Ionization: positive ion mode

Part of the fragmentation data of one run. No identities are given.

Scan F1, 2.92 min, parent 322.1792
322.1783	63
304.1733	61
303.1398	67
299.9124	92
296.9134	73
269.9154	80
260.9138	69
221.0064	67
207.1152	100
164.1074	73

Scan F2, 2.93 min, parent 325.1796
325.1808	19
307.1675	5
208.1193	21
207.1157	100
189.1049	20
182.1214	8
165.1246	5
146.0550	6
107.0621	10
101.0611	9

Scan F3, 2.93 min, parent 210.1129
176.9874	63
158.9725	53
138.9682	31
133.9810	65
127.9532	29
124.9722	56
122.9514	100
115.9718	51
112.9230	29
109.0153	29

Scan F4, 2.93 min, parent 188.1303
152.9522	72
143.9747	55
140.9627	100
132.0192	54
128.9818	62
125.0812	53
117.9649	65
116.9359	65
102.0466	55
100.9578	92

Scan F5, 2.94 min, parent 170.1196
156.0404	51
152.9586	46
134.9426	100
122.9690	59
121.0762	54
116.9361	90
115.9653	53
98.9601	63
94.0397	62
91.0569	46

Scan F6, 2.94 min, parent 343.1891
343.1894	100
341.2136	17
300.9879	15
275.8779	15
224.0934	28
221.0597	15
188.0712	20
153.0616	20
142.0374	17
120.0862	19

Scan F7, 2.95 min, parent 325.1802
325.1813	20
267.1239	11
208.1186	17
207.1159	100
189.1055	34
184.0476	13
182.1175	12
177.0455	20
159.0331	14
141.0247	37

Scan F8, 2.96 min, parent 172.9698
156.9640	100
154.9549	41
141.0204	52
138.9722	42
133.9843	51
132.0078	47
124.9788	42
115.9675	62
106.9630	48
97.0667	40

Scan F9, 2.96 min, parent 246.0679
216.0878	47
213.1048	47
212.9172	33
198.0734	67
195.0535	75
177.0430	61
159.0353	87
141.0236	100
109.0527	51
101.0719	37

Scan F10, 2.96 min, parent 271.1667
271.1692	100
234.0182	12
223.0546	18
198.9663	14
195.0554	32
188.0404	12
177.0439	49
159.0346	66
144.1050	20
141.0240	42

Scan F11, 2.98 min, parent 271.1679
230.9322	41
195.0561	39
171.1142	52
163.0358	42
159.0338	83
154.0912	70
141.0231	76
138.0315	41
136.0775	100
108.0826	52

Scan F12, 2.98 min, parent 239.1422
220.1345	35
182.9609	30
182.1062	30
176.0223	30
175.1260	34
152.0071	36
148.1138	47
146.0670	30
131.0810	37
107.0627	100

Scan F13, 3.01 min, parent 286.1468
224.9161	34
196.9223	32
186.0926	100
170.0979	68
161.0723	30
148.1138	28
140.0026	31
136.0768	37
134.0602	71
91.0550	35

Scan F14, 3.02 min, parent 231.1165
212.9222	40
184.1001	38
183.0950	62
168.0805	69
158.0982	69
143.0742	100
134.0618	66
121.0871	35
116.9301	38
115.0541	47

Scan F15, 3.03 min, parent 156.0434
154.0703	28
138.9535	36
133.9827	51
133.0544	28
128.0512	100
124.9737	48
115.9715	32
112.9822	27
106.0353	27
105.0536	44

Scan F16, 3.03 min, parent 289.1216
263.1077	39
260.1397	38
204.0714	41
170.1003	100
168.0834	53
166.0251	44
137.9965	38
134.0605	67
112.0828	38
107.0543	46

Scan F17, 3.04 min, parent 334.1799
334.1782	100
314.0033	59
294.9031	48
266.0400	43
265.0287	40
260.1012	40
255.1087	40
199.0989	42
192.0997	49
120.0796	45

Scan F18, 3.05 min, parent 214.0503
211.0499	55
161.0471	77
158.9752	54
142.9850	55
133.9790	49
128.0500	79
124.9754	81
124.9499	54
115.9696	100
106.9629	53

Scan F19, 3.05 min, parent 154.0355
146.0613	65
136.0234	15
134.9446	44
133.0529	73
132.0466	29
130.0643	24
129.0585	63
128.0506	100
116.9321	27
102.0486	14

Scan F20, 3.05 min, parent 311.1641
311.1632	100
293.1542	23
212.1100	20
211.1100	99
209.1302	17
202.0227	13
193.0995	87
175.0887	18
111.0567	17
101.0594	16

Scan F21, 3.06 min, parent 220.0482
202.0215	17
200.9758	16
194.9125	22
186.0218	17
180.0518	15
150.0285	17
146.0613	100
134.9420	40
130.0168	15
128.0523	27

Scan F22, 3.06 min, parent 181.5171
176.9884	32
158.9710	42
144.0296	31
140.9596	35
139.0341	30
135.0109	32
134.9424	100
120.0829	49
110.9626	30
97.9698	32

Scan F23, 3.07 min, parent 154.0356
146.0634	64
134.9422	55
134.0260	34
133.0548	56
132.0469	30
130.0637	39
129.0555	56
128.0504	77
116.9324	100
115.9696	33

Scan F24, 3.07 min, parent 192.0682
174.0618	7
159.0179	9
158.9752	8
147.0634	17
146.0614	52
132.0464	24
128.0519	100
119.0720	14
116.9329	11
91.0645	8

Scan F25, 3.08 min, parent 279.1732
192.0708	70
177.1448	58
162.9418	100
155.0625	52
148.0799	56
136.0721	66
132.0824	63
131.0628	82
120.0827	74
103.0537	51

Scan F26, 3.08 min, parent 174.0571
156.9643	100
154.9664	53
152.0047	46
144.0081	54
138.9512	79
135.0053	49
133.0525	61
128.0513	74
120.9455	55
116.9304	87

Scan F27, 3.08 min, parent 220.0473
217.1388	69
200.9193	63
195.0111	60
188.9886	59
180.9462	74
170.9695	67
158.9702	92
152.9536	100
134.9413	77
124.1215	60

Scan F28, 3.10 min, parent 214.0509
200.9504	40
194.9129	58
165.0750	41
142.9866	100
133.9792	76
125.9888	65
123.0595	41
115.9681	42
113.0287	39
98.0023	54

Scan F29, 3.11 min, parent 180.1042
174.9899	57
158.9677	51
152.9517	56
140.9598	55
135.0913	56
134.9400	100
132.9951	53
122.9484	68
116.9332	100
92.0604	54

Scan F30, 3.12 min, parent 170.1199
152.9561	26
142.9830	29
139.9390	30
139.0106	27
134.9467	32
128.0568	29
123.0462	31
117.9331	31
116.9319	100
94.9800	25

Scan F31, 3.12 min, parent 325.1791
325.1788	100
289.1653	57
265.1583	49
262.9382	47
230.0705	54
225.1250	54
207.1179	80
194.0465	47
155.0798	48
124.0758	59

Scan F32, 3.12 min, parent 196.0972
174.9711	96
156.9667	93
146.9680	33
138.9531	100
134.9404	29
128.0545	28
118.9331	30
117.0695	28
110.9752	34
108.9654	27

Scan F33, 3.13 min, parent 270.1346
239.9371	53
234.1187	55
201.0830	98
195.0539	57
186.0345	50
177.0436	100
152.9951	56
141.0201	72
134.9462	69
133.0181	53

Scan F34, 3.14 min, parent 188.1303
170.9643	61
162.9773	100
151.0468	64
134.9046	56
121.9691	59
121.0061	56
119.0373	53
108.0801	54
106.9102	82
99.9545	69

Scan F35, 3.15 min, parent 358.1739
358.1695	100
340.1589	32
295.1918	33
271.0401	33
262.9995	31
200.1423	37
183.1106	33
157.0713	30
153.0925	46
136.0734	35

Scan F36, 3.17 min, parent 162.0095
156.0330	39
154.9609	37
152.9606	41
142.9872	100
134.0991	49
124.9736	47
122.0218	46
119.9641	41
97.9589	37
88.9548	80

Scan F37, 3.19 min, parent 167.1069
156.0528	100
149.0648	68
148.0024	66
134.9739	76
134.9439	73
132.9079	78
127.0117	77
116.9640	92
98.9621	76
86.9546	80

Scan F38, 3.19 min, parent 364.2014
305.8695	100
305.1542	93
304.0692	58
290.1258	58
284.8766	69
259.0463	70
198.1082	64
180.0590	60
178.0853	74
157.1063	61

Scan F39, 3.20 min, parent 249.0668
191.9412	100
178.9222	65
172.9660	66
165.0418	69
161.1178	77
134.0123	70
118.0016	62
116.9361	63
107.0905	65
100.9953	75

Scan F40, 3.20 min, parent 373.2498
354.8807	43
319.1357	41
312.0731	34
272.0612	40
271.1656	41
215.1422	55
214.1615	39
197.1345	100
196.1457	38
97.0647	34

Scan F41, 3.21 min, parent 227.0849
199.0892	35
181.0787	100
179.0677	12
154.0671	41
137.0303	13
133.0249	12
126.0580	22
121.0997	21
119.0860	24
107.0863	13

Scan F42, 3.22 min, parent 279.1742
263.1206	14
179.0358	20
175.0636	15
167.0446	14
159.0932	21
132.0992	24
123.0705	14
121.0893	14
120.0823	100
107.0522	14

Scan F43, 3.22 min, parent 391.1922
391.1899	100
327.8841	7
291.1351	21
275.1317	7
274.1304	9
273.1264	57
245.1323	8
194.1212	11
191.0846	9
122.0592	8

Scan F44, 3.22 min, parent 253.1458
234.9424	48
221.0833	49
209.1104	84
200.9221	50
194.0277	52
191.0391	60
177.0266	100
176.0155	45
165.1020	43
147.1248	49

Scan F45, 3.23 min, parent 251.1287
234.9589	34
234.9376	44
204.0202	29
198.9635	33
191.9467	50
153.1397	60
149.0710	100
138.0877	32
137.0717	33
133.1007	34

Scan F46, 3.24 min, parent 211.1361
176.9823	60
170.9617	51
158.9719	99
155.0922	55
152.9565	55
134.9416	100
133.9804	78
122.9493	54
115.9689	74
88.9543	76

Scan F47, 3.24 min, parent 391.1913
391.1905	90
343.1445	36
291.1372	27
273.1275	100
269.9861	19
245.1335	28
197.1235	26
149.0219	21
136.0750	49
120.0828	26

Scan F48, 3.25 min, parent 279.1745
233.0541	41
213.0481	58
180.1039	38
177.0468	49
152.9643	43
144.0105	38
141.0757	42
134.9418	60
120.0826	100
97.9924	60

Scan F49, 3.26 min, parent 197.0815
189.0734	31
174.9759	100
160.9789	38
158.9699	58
158.0156	40
156.9644	81
138.9544	81
134.9386	49
116.9318	47
106.0702	32

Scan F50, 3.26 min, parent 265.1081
239.0559	100
221.0550	77
205.1275	56
202.1144	60
189.0274	58
181.0760	62
145.1017	58
123.0473	56
119.0807	56
105.0682	68

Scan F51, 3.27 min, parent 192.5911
181.0197	78
162.9824	47
156.0479	47
155.9683	46
153.0419	56
151.1128	52
137.0489	72
134.9393	100
117.0265	48
93.0734	51

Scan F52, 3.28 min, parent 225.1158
192.0335	36
181.0790	51
174.0278	40
154.0645	39
140.9650	37
137.1002	37
119.0865	100
109.0703	38
105.0718	45
95.0867	44

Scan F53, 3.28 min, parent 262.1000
257.0747	57
239.0617	93
237.0835	47
221.0527	100
219.0722	45
218.9402	40
179.1087	61
161.0992	82
133.1011	42
119.0885	50

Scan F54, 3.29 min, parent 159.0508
151.1177	45
143.0021	62
136.0479	47
134.9430	53
133.9793	100
129.0385	42
115.9701	82
111.0330	47
97.9713	42
93.0714	44

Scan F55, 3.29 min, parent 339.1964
257.0730	35
256.0377	31
239.0631	100
221.0493	71
197.0844	43
196.0979	93
181.0996	63
138.0643	35
136.0768	45
126.0942	69

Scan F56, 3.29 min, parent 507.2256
490.3575	23
468.1823	17
399.0260	16
380.0128	16
376.9309	18
351.1728	24
309.1500	22
292.1122	19
266.1082	17
265.1075	100

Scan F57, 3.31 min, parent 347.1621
247.1451	54
238.0409	76
232.9763	45
204.0643	100
197.0815	40
189.0515	47
184.0744	71
162.0564	40
160.0535	46
133.0663	43

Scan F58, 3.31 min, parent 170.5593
152.9547	55
148.0097	56
134.9450	99
133.9769	59
132.0064	65
124.9756	63
123.0131	58
116.9318	100
106.0353	65
97.9598	68

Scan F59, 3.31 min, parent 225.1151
200.0289	35
193.0358	46
192.0339	64
174.9241	35
174.0240	100
169.0182	40
126.0882	41
126.0602	36
121.1024	43
101.9512	54

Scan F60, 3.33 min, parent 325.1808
183.0760	11
182.0836	32
165.0723	14
165.0554	24
164.0724	93
137.0814	12
137.0626	20
136.0769	100
126.0928	45
120.0818	9
